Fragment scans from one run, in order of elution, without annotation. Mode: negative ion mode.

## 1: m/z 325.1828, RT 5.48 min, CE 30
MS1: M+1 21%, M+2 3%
183.0112 (24); 325.1826 (1000)

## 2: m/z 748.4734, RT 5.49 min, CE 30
78.9588 (35); 83.0587 (20); 152.9952 (122); 171.0057 (35); 227.0318 (23)
255.2319 (1000); 256.2353 (224); 279.2318 (151); 280.2343 (32); 281.2473 (388)
282.2506 (130); 283.2613 (67); 417.2388 (27); 509.2864 (36); 510.2896 (38)
511.2983 (78); 685.4786 (52)

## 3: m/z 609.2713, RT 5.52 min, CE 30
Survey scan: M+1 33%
96.9597 (141); 277.2161 (45); 331.0479 (20); 609.2674 (1000)

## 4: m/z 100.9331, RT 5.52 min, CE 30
99.9254 (27); 100.9332 (1000)

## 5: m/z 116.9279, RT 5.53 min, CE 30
73.0292 (21); 99.9254 (34); 116.9280 (1000)

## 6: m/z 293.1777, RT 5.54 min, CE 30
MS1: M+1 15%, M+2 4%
96.9597 (200); 293.1777 (1000)

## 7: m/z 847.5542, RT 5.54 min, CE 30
94.9806 (93); 152.9860 (68); 164.9856 (169); 206.9958 (100); 225.0065 (839)
226.0101 (63); 241.0040 (74); 255.2320 (81); 279.2314 (99); 341.0532 (84)
411.1323 (76); 537.2721 (220); 609.2914 (133); 623.3095 (92); 637.3229 (87)
651.3387 (74); 665.3549 (97); 679.3699 (73); 719.4009 (134); 720.4081 (180)
721.3859 (134); 756.3975 (80); 761.4110 (591); 762.4142 (128); 801.4427 (1000)
802.4464 (270); 829.4721 (245); 830.4768 (82)

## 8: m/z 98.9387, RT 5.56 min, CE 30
55.0187 (5); 98.9388 (1000)

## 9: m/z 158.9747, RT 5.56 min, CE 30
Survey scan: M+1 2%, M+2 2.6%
100.9332 (1000); 101.9333 (59); 158.9748 (35)

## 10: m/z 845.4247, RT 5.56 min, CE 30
93.9504 (221); 94.9805 (200); 100.9332 (62); 101.0239 (49); 116.9281 (45)
122.9751 (42); 125.0242 (83); 134.9754 (61); 148.9907 (105); 152.9835 (127)
164.9043 (48); 164.9855 (292); 206.9959 (99); 225.0065 (1000); 226.0097 (190)
227.0025 (107); 236.9253 (52); 255.2327 (48); 281.2448 (56); 293.1775 (93)
559.2566 (110); 560.2580 (154); 561.2675 (117); 565.3038 (72); 566.3071 (88)
567.3035 (47); 754.3851 (84); 827.4142 (76)

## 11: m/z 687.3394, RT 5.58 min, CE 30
78.9587 (38); 96.9597 (119); 110.9848 (116); 116.9281 (65); 167.0108 (86)
255.2318 (1000); 256.2352 (346); 257.2380 (42); 279.2317 (908); 280.2350 (905)
281.2466 (787); 282.2506 (90); 283.2626 (30); 423.2491 (68); 424.2523 (47)
449.2645 (40); 450.2655 (24); 451.2774 (23); 517.2095 (22); 655.3119 (54)
687.3374 (104)

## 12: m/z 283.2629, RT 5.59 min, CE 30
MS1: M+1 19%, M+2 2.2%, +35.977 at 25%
80.9649 (69); 283.2629 (1000)

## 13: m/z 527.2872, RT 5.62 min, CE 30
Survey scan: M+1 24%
96.9597 (43); 100.9331 (7); 527.2870 (1000)

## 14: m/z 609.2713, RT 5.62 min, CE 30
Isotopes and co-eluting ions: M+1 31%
96.9596 (131); 277.2160 (39); 331.0474 (20); 609.2680 (1000)

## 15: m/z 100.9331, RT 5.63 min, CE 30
99.9255 (25); 100.9332 (1000)

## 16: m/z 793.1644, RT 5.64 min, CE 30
94.9805 (170); 125.0240 (64); 134.9752 (54); 148.9908 (99); 152.9854 (117)
164.9856 (292); 178.8837 (101); 196.8942 (78); 206.9962 (91); 225.0065 (1000)
255.2318 (95); 537.2711 (498)

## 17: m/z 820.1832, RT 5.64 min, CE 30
91.0606 (369); 94.9804 (154); 101.0240 (43); 125.0238 (72); 134.9753 (69)
148.9907 (87); 152.9850 (123); 164.9857 (287); 206.9957 (79); 225.0065 (1000)
226.0105 (53); 255.2329 (45); 281.2484 (57); 537.2714 (177); 538.2707 (50)
563.2875 (238); 564.2895 (61)

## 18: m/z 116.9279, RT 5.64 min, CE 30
73.0293 (12); 99.9254 (35); 116.9280 (1000)

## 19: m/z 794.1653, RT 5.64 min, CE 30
94.9804 (141); 101.0240 (39); 122.9755 (53); 125.0240 (58); 134.9751 (49)
148.9907 (85); 152.9855 (117); 164.9854 (264); 178.8827 (78); 196.8938 (73)
206.9960 (97); 225.0063 (1000); 226.0093 (57); 255.2316 (96); 537.2706 (398)
538.2741 (130)

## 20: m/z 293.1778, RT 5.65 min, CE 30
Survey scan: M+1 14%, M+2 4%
96.9597 (236); 293.1776 (1000)

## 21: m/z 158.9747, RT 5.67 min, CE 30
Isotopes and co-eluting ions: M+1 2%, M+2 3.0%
100.9332 (1000); 101.9333 (56); 158.9748 (33)

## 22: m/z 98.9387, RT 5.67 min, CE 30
55.0189 (6); 98.9388 (1000)

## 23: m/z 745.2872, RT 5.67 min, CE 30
78.9588 (48); 96.9597 (177); 152.9953 (275); 171.0058 (62); 227.0317 (80)
253.2162 (170); 255.2320 (479); 279.2318 (859); 280.2357 (43); 281.2473 (1000)
282.2504 (44); 417.2394 (25); 483.2713 (28); 501.2138 (50); 509.2863 (893)
510.2888 (39); 637.2299 (463); 638.2331 (93); 745.2904 (487)

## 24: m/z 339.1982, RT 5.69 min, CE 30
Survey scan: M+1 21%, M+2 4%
183.0114 (24); 339.1982 (1000)

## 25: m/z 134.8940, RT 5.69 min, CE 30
75.0084 (6); 99.9256 (8); 134.8941 (1000)

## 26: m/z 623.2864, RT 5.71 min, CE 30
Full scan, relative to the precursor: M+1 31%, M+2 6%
96.9596 (141); 277.2159 (47); 345.0630 (20); 584.4863 (6); 623.2850 (1000)

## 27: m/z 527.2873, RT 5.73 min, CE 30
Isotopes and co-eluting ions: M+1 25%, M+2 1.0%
96.9596 (38); 527.2870 (1000)

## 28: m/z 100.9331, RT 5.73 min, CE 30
99.9255 (25); 100.9332 (1000)

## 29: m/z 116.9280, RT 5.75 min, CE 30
73.0292 (15); 99.9254 (34); 116.9280 (1000)

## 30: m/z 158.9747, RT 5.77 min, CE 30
100.9331 (1000); 101.9333 (54); 158.9747 (36)

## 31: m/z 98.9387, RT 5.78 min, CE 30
55.0187 (6); 98.9388 (1000)

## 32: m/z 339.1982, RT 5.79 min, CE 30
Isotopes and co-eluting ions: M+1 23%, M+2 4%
183.0114 (22); 339.1982 (1000)

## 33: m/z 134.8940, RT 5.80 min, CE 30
99.9253 (8); 134.8941 (1000)

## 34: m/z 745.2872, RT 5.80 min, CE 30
78.9588 (51); 96.9597 (103); 152.9952 (277); 171.0056 (58); 227.0316 (80)
253.2163 (167); 255.2318 (528); 256.2351 (28); 279.2317 (920); 280.2354 (53)
281.2473 (1000); 282.2510 (49); 391.2235 (22); 417.2387 (26); 483.2742 (29)
501.2148 (23); 509.2862 (868); 510.2897 (53); 637.2299 (257); 638.2343 (54)
745.2927 (294)

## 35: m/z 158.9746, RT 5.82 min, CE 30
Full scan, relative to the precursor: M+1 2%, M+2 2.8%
100.9332 (1000); 101.9333 (260); 102.9311 (34); 116.9282 (20); 158.9747 (21)

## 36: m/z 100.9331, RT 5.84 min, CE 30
99.9254 (27); 100.9332 (1000)

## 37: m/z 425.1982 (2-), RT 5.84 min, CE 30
89.0241 (96); 95.0135 (22); 101.0240 (26); 113.0240 (406); 115.0033 (102)
139.0033 (25); 149.0450 (23); 155.0343 (40); 157.0135 (65); 164.0710 (23)
217.0350 (20); 247.0447 (24); 265.0544 (20); 359.1765 (25); 367.0860 (112)
425.1971 (240); 437.3041 (86); 438.3065 (25); 439.3195 (1000); 440.3230 (271)
441.3253 (23); 657.3619 (57); 658.3644 (22)

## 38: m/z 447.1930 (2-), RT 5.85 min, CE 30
96.9598 (70); 113.0240 (437); 115.0038 (135); 116.9282 (38); 129.0195 (40)
152.9957 (160); 155.0330 (37); 157.0138 (98); 161.8947 (34); 175.0404 (33)
195.6059 (33); 247.0457 (44); 255.2328 (61); 277.2151 (37); 279.2316 (225)
327.0497 (111); 357.0611 (46); 367.0881 (132); 415.1165 (42); 419.3518 (68)
425.1985 (298); 425.7004 (139); 437.3039 (69); 439.2418 (35); 439.3193 (1000)
440.3238 (337); 545.5308 (35); 657.3610 (71)

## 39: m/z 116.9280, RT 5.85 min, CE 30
73.0292 (51); 99.9254 (33); 116.9280 (1000)

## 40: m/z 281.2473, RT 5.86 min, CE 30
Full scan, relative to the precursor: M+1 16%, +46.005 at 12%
78.9587 (10); 281.2471 (1000)

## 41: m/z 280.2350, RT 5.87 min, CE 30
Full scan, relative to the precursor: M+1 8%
59.0136 (13); 78.9587 (24); 280.2348 (1000)

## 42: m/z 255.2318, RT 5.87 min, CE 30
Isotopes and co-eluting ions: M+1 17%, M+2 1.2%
211.2059 (53); 255.2318 (1000)

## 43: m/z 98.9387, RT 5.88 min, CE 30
55.0187 (14); 71.0136 (6); 98.9388 (1000)

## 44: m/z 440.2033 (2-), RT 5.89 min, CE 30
95.0136 (48); 101.0240 (222); 111.0082 (38); 113.0240 (1000); 114.0275 (54)
115.0031 (239); 119.0345 (132); 127.0398 (66); 139.0030 (71); 155.0341 (102)
157.0135 (224); 161.0449 (72); 164.0708 (76); 179.0553 (37); 199.0242 (39)
217.0340 (81); 255.2311 (45); 277.0553 (103); 295.0667 (33); 369.2744 (88)
397.0965 (332); 398.1020 (44); 437.3041 (153); 438.3116 (47); 440.2072 (589)
657.3615 (158); 658.3607 (48); 701.3553 (42)

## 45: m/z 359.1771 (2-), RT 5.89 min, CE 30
85.0292 (155); 89.0240 (24); 95.0134 (45); 103.0030 (23); 113.0240 (562)
114.0276 (20); 133.0140 (61); 175.0241 (71); 235.0448 (68); 277.2161 (241)
278.2188 (21); 359.1748 (359); 437.3044 (114); 438.3088 (33); 439.3196 (1000)
440.3231 (283); 441.3256 (39)

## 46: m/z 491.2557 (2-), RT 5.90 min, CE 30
113.0240 (100); 156.0663 (56); 157.0137 (36); 211.1335 (43); 213.1492 (58)
231.1604 (37); 277.2160 (176); 279.2315 (121); 295.2267 (65); 396.2098 (40)
397.2202 (113); 397.7206 (40); 469.2414 (208); 469.7442 (365); 470.2489 (1000)
470.7511 (480); 471.2535 (105); 491.2620 (36); 633.3972 (84); 777.4344 (45)
793.4332 (133); 794.4388 (157); 795.4481 (390); 796.4520 (171); 921.4777 (68)
922.4836 (70); 923.4962 (184); 924.5044 (77)

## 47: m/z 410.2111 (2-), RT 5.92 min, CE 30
89.0241 (396); 101.0241 (48); 111.0084 (372); 113.0244 (64); 130.0873 (61)
131.0348 (65); 149.0451 (61); 152.9954 (136); 173.1173 (46); 255.2310 (55)
277.2164 (118); 278.2189 (33); 279.2314 (97); 314.0432 (52); 329.0650 (188)
410.2098 (306); 471.3454 (98); 472.3491 (36); 499.3406 (492); 500.3439 (146)
567.3663 (187); 568.3704 (59); 585.3792 (82); 627.3875 (1000); 628.3907 (381)
629.3932 (63); 671.3793 (88); 776.4288 (40)

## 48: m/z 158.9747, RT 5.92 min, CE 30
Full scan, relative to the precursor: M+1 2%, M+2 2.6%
100.9332 (1000); 101.9333 (60); 158.9747 (30)

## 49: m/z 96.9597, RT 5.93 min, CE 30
69.0344 (11); 78.9587 (53); 96.9597 (1000)

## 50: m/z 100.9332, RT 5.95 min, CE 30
73.0292 (14); 100.9332 (1000)

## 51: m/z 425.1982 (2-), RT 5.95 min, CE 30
89.0241 (83); 101.0240 (22); 113.0240 (349); 115.0032 (100); 127.0394 (21)
131.0348 (22); 139.0033 (25); 149.0450 (24); 155.0344 (41); 157.0136 (75)
247.0456 (24); 359.1766 (34); 367.0860 (152); 368.0896 (22); 425.1978 (222)
437.3038 (76); 438.3095 (21); 439.3194 (1000); 440.3228 (263); 441.3253 (30)
657.3630 (27)

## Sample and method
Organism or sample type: Medicago sativa (alfalfa silage)
Mass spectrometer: Thermo Orbitrap Exploris 120
Preparation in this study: Freeze-dried silage extracted with methanol:acetonitrile:water (2:2:1) with internal standards, sonicated. Kinetex C18 UPLC, Orbitrap Exploris 120, positive and negative ESI, data-dependent MS/MS.
Material: alfalfa silage
Treatment: no inoculation (water spray control)
Method: negative mode
Sample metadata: factor: No inoculation; chromatography: Reversed phase; Phenomenex Kinetex HILIC (50 x 2.1 mm, 2.6 μm)
Title: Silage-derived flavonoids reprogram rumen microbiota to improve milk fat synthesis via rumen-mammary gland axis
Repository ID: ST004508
